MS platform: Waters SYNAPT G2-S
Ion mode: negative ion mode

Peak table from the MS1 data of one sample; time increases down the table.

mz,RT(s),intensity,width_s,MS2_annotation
246.990,119,7.0e4,17,C8H7O7S-
324.069,119,4.1e4,17,
162.055,119,2.0e4,20,
167.034,119,1.7e4,16,
354.078,119,1.1e4,24,
160.040,119,1.1e4,24,
343.099,119,7.5e3,17,
286.036,119,6.6e3,29,
258.005,119,6.4e3,16,
147.032,119,6.4e3,20,
145.061,119,5.7e3,16,
417.169,119,5.6e3,29,
353.083,119,4.9e3,20,
389.103,119,3.5e3,25,
429.097,119,3.2e3,29,
412.121,119,2.6e3,12,
411.086,119,2.4e3,53,
292.083,119,2.4e3,17,
329.083,119,2.3e3,49,
277.036,119,2.1e3,12,
187.060,119,1.7e3,24,
403.118,119,1.4e3,29,
194.045,123,6.6e5,12,C9H8NO4-
375.125,123,5.2e5,16,
150.055,123,2.0e5,16,
204.980,123,1.3e5,12,
361.145,123,7.3e4,25,
230.995,123,4.1e4,25,
230.011,123,3.7e4,20,
413.102,123,2.4e4,16,
233.011,123,2.2e4,12,
397.106,123,2.2e4,16,
284.122,123,2.1e4,16,
125.024,123,1.6e4,12,
267.095,123,1.4e4,24,
426.098,123,1.4e4,20,
151.039,123,1.3e4,16,
341.082,123,9.0e3,29,
211.059,123,8.7e3,24,
148.040,123,5.8e3,29,
224.054,123,5.2e3,29,
415.117,123,3.4e3,24,
153.055,123,2.4e3,20,
428.117,123,2.4e3,25,
387.087,123,2.2e3,37,
419.185,123,2.2e3,41,
417.134,123,1.8e3,37,
415.080,123,1.5e3,24,
345.113,123,1.3e3,20,
109.029,128,2.3e5,17,
121.029,128,1.1e5,20,
303.014,128,6.9e4,17,
223.059,128,4.1e4,17,
181.049,128,2.8e4,13,
543.126,128,1.4e4,24,
305.030,128,1.4e4,17,
285.142,128,1.1e4,33,
317.029,128,7.7e3,17,
415.154,128,5.8e3,25,
137.060,128,5.7e3,17,
387.124,128,4.5e3,17,
347.093,128,4.0e3,16,
157.050,128,2.1e3,34,
327.013,128,1.5e3,29,
261.004,132,4.3e5,17,
273.004,132,1.1e5,17,
193.049,132,2.9e4,17,
367.098,132,2.3e4,17,
247.026,132,1.6e4,17,
403.190,132,1.5e4,12,
163.039,132,1.4e4,17,
363.160,132,1.4e4,25,
339.067,132,6.2e3,24,
276.999,132,5.5e3,17,
199.096,132,5.4e3,29,
179.034,132,5.2e3,41,
333.114,132,3.8e3,17,
304.082,132,2.5e3,17,
209.043,132,2.2e3,25,
213.075,132,2.1e3,41,
419.149,132,1.4e3,58,
405.170,132,1.4e3,37,
485.120,132,1.2e3,41,
172.990,136,1.4e5,13,
369.077,136,1.0e5,17,
357.114,136,1.4e4,17,
255.085,136,1.1e4,17,
252.085,136,1.0e4,25,
405.206,136,8.8e3,20,
153.018,136,8.7e3,29,
220.059,136,7.4e3,29,
359.093,136,6.6e3,24,
288.998,136,4.9e3,17,
259.116,136,4.7e3,13,
429.131,136,4.4e3,20,
215.091,136,4.0e3,17,
385.108,136,3.7e3,22,
425.101,136,2.9e3,37,
445.200,136,2.5e3,69,
337.050,136,2.3e3,32,
291.051,136,2.1e3,17,
315.014,136,1.9e3,58,
261.131,136,1.8e3,29,
423.084,136,1.6e3,32,
381.075,136,1.6e3,32,
511.099,136,1.5e3,17,
417.131,136,1.4e3,29,
300.999,136,1.3e3,58,
275.020,140,2.1e5,17,
371.093,140,1.8e5,17,
218.995,140,1.7e5,13,C7H7O6S-
203.000,140,1.1e5,17,C7H7O5S-
245.010,140,2.5e4,17,
393.074,140,2.5e4,17,
175.024,140,2.2e4,66,
161.023,140,2.1e4,20,
359.129,140,1.9e4,20,
113.024,140,1.8e4,44,
377.140,140,1.6e4,17,
270.989,140,1.1e4,17,
399.160,140,1.1e4,16,
345.151,140,9.5e3,17,
195.064,140,9.4e3,17,
123.045,140,6.9e3,20,
401.103,140,6.6e3,20,
191.034,140,5.1e3,25,
135.045,140,5.0e3,29,
409.147,140,4.5e3,20,
399.123,140,3.6e3,20,
149.060,140,3.2e3,37,
443.185,140,2.9e3,29,
403.154,140,2.8e3,41,
416.033,140,1.8e3,20,
320.112,140,1.5e3,16,
178.050,145,2.7e6,16,C9H8NO3-
212.001,145,8.2e5,20,Indoxyl sulfate; C8H7NO4S [M-H]-
263.102,145,5.8e5,12,Phenylacetylglutamine; C13H16N2O4 [M-H]-
145.061,145,1.4e5,12,
250.070,145,5.3e4,24,
326.084,145,2.6e4,17,
289.036,145,2.3e4,12,
322.090,145,2.1e4,32,
401.175,145,1.1e4,37,
206.081,145,9.7e3,20,
246.990,145,5.3e3,24,
383.039,145,4.7e3,20,
383.092,145,4.0e3,24,
355.098,145,3.9e3,25,
165.055,145,3.8e3,16,
128.035,145,3.7e3,20,
469.128,145,3.6e3,29,
217.106,145,3.4e3,20,
191.056,145,2.8e3,20,
241.106,145,2.4e3,42,
409.107,145,1.8e3,46,
347.130,145,1.7e3,66,
175.039,145,1.6e3,20,
441.132,145,1.4e3,41,
209.080,145,1.3e3,17,
287.020,148,1.0e5,17,
241.117,148,6.9e4,17,
367.099,148,3.4e4,20,
373.109,148,3.3e4,17,
263.020,148,2.1e4,16,
258.989,148,2.0e4,29,
395.090,148,1.1e4,17,
171.066,148,7.3e3,29,
207.065,148,7.0e3,20,
525.116,148,4.1e3,17,
222.076,148,3.7e3,29,
335.131,148,2.9e3,20,
361.109,148,2.7e3,20,
369.112,148,2.6e3,16,
197.081,148,2.5e3,17,
435.084,148,2.4e3,49,
153.091,148,1.4e3,25,
235.058,148,1.2e3,49,
230.011,152,3.6e5,24,
150.055,152,3.8e4,16,
415.028,152,1.0e4,20,
371.129,152,4.5e3,32,
325.035,152,2.9e3,25,
281.097,152,1.6e3,24,
181.085,152,1.2e3,46,
193.034,157,2.3e4,17,
257.010,157,2.2e4,17,
259.026,157,1.9e4,20,
194.045,157,1.0e4,32,
177.055,157,8.5e3,13,
242.011,157,6.6e3,20,
439.118,157,3.8e3,42,
389.080,157,2.6e3,29,
455.147,157,2.5e3,17,
311.074,157,2.5e3,16,
237.074,157,1.7e3,32,
201.112,160,4.0e4,17,
208.060,160,2.1e4,24,
343.135,160,1.1e4,17,
341.120,160,7.3e3,20,
269.099,160,6.6e3,20,
331.099,160,3.0e3,20,
164.071,160,2.8e3,32,
225.111,160,1.4e3,17,
301.035,160,1.3e3,46,
203.001,165,3.9e5,13,C7H7O5S-
350.083,165,1.3e5,17,
123.045,165,4.1e4,17,
345.151,165,3.7e4,17,
418.069,165,1.6e4,24,
239.089,165,8.3e3,24,
372.065,165,7.4e3,17,
349.145,165,6.0e3,20,
413.138,165,2.8e3,20,
447.216,165,2.6e3,37,
155.107,165,2.1e3,29,
486.055,165,1.9e3,17,
183.065,165,1.6e3,65,
427.191,169,2.0e4,12,
151.039,169,1.4e4,24,
363.125,169,7.8e3,20,
243.122,169,7.2e3,24,
329.029,169,4.1e3,17,
385.107,169,3.3e3,17,
495.175,169,2.8e3,20,
421.165,169,1.4e3,29,
187.006,174,5.3e6,12,C7H7O4S-
107.050,174,3.9e5,12,
245.047,174,5.8e3,15,
173.081,174,3.9e3,25,
351.065,174,2.6e3,20,
265.069,174,2.1e3,24,
273.004,177,3.4e4,12,C10H9O7S-
195.065,177,2.2e4,12,C10H11O4-
193.049,177,9.0e3,17,
217.016,177,8.3e3,17,
225.074,177,5.3e3,24,
263.051,177,2.8e3,17,
397.145,177,2.1e3,37,
254.993,177,1.9e3,24,
203.001,181,5.7e4,12,C7H7O5S-
373.109,181,1.4e4,29,
489.131,181,9.6e3,29,
363.160,181,9.0e3,20,
395.090,181,7.9e3,24,
123.045,181,6.5e3,12,
227.127,181,1.8e3,29,
375.124,185,2.4e4,17,
165.055,185,2.3e4,17,
401.138,185,9.0e3,33,
397.106,185,7.7e3,17,
403.191,185,5.7e3,17,
145.061,185,5.5e3,17,
447.216,185,5.0e3,17,
429.205,185,4.9e3,40,
383.093,185,4.8e3,17,
343.135,185,2.9e3,20,
221.079,185,1.5e3,45,
287.147,185,1.5e3,20,
443.172,185,1.5e3,21,
369.078,185,1.4e3,17,
558.054,185,1.2e3,21,
283.025,189,2.8e4,17,
207.062,189,2.7e4,17,
401.176,189,9.0e3,17,
459.143,189,6.0e3,28,
431.221,189,4.8e3,17,
178.050,189,2.7e3,40,
205.049,189,2.3e3,21,
171.102,189,1.8e3,17,
362.149,189,1.6e3,25,
469.161,189,1.4e3,20,
497.230,194,4.2e4,28,
239.088,194,8.9e3,17,
219.122,194,5.6e3,17,
267.132,194,3.9e3,20,
435.085,194,3.1e3,25,
478.164,194,3.0e3,25,
357.114,194,2.6e3,17,
437.101,194,2.6e3,25,
349.146,194,2.1e3,17,
299.019,194,1.8e3,21,
299.157,194,1.6e3,37,
303.051,194,1.6e3,21,
206.080,194,1.4e3,12,
264.085,197,4.8e4,21,
212.001,197,4.6e3,17,
341.120,197,3.2e3,20,
393.114,197,2.8e3,24,
249.074,197,1.4e3,17,
271.025,197,1.3e3,17,
363.160,202,1.6e5,12,
525.223,202,2.0e4,15,
439.153,202,1.9e4,12,
431.145,202,1.7e4,12,
236.090,202,4.8e3,28,
163.039,202,2.6e3,20,
441.166,202,2.6e3,15,
285.130,202,2.3e3,15,
403.154,202,2.2e3,37,
507.139,202,1.4e3,15,
285.040,202,1.3e3,25,
471.176,206,1.2e3,37,
459.141,209,6.9e3,12,
449.194,209,4.3e3,15,
453.167,209,2.8e3,20,
481.124,209,2.7e3,49,
349.085,209,1.5e3,15,
447.177,209,1.4e3,28,
197.080,214,1.8e4,13,
219.062,214,1.4e4,17,
385.180,214,5.6e3,28,
153.091,214,5.2e3,17,
425.174,214,3.2e3,17,
385.143,214,2.9e3,24,
287.048,214,2.4e3,20,
269.136,214,1.6e3,28,
387.196,217,1.1e4,12,
131.036,217,2.2e3,17,
297.040,217,1.3e3,37,
243.122,222,8.7e3,17,
207.062,222,6.1e3,21,
347.166,222,6.0e3,20,
273.004,222,4.6e3,17,
265.103,222,2.7e3,17,
383.092,222,2.3e3,17,
309.040,222,1.2e3,40,
361.145,226,1.0e4,32,
313.089,226,9.5e3,28,
367.097,226,7.5e3,20,
193.049,226,6.4e3,17,
343.135,226,5.4e3,17,
335.070,226,4.6e3,17,
383.127,226,4.0e3,17,
495.214,226,3.6e3,32,
399.159,226,3.4e3,28,
253.103,226,2.3e3,17,
401.174,226,2.3e3,17,
335.130,226,1.7e3,28,
459.143,230,1.1e4,25,
393.074,230,5.3e3,15,
437.102,230,1.8e3,25,
385.163,234,3.5e4,17,
481.124,234,5.6e3,25,
447.215,234,3.2e3,45,
248.987,234,3.1e3,23,
377.140,234,3.1e3,17,
453.148,234,2.0e3,15,
453.132,234,1.9e3,17,
399.122,234,1.6e3,52,
419.092,234,1.2e3,33,
359.130,237,1.3e4,15,
229.015,237,1.3e4,12,
183.102,237,7.7e3,15,
457.127,237,6.4e3,15,
427.115,237,6.3e3,15,
479.108,237,3.2e3,23,
245.137,237,2.7e3,23,
389.211,237,1.9e3,12,
495.101,237,1.5e3,25,
473.121,237,1.5e3,15,
267.119,237,1.3e3,15,
425.138,242,3.1e4,23,
273.041,242,9.5e3,25,
193.034,242,5.3e3,17,
137.060,242,4.5e3,17,
549.108,242,1.6e3,37,
401.176,246,5.5e3,17,
383.165,246,4.7e3,20,
447.086,246,4.1e3,17,
341.029,246,2.0e3,17,
397.108,246,1.3e3,13,
265.105,250,3.5e3,21,
241.106,250,2.8e3,21,
242.995,250,2.5e3,25,
375.161,250,1.8e3,25,
263.088,250,1.8e3,17,
437.102,254,6.2e3,25,
447.180,254,2.9e3,17,
451.116,254,2.2e3,20,
481.236,254,2.2e3,28,
297.040,254,1.6e3,20,
345.151,259,1.4e5,20,
485.159,259,8.0e4,15,
187.097,259,2.0e4,15,
507.140,259,1.7e4,23,
413.137,259,1.7e4,23,
209.078,259,1.0e4,12,C9H14NaO4-
385.141,259,7.8e3,15,
125.097,259,3.7e3,12,
387.197,259,2.0e3,25,
277.065,259,1.9e3,15,
539.239,259,1.6e3,28,
396.107,262,3.6e3,15,
427.191,262,3.1e3,20,
411.195,262,2.2e3,28,
259.026,262,1.7e3,17,
433.200,262,1.5e3,20,
153.091,266,2.0e3,24,
373.146,266,2.0e3,15,
219.063,266,1.8e3,25,
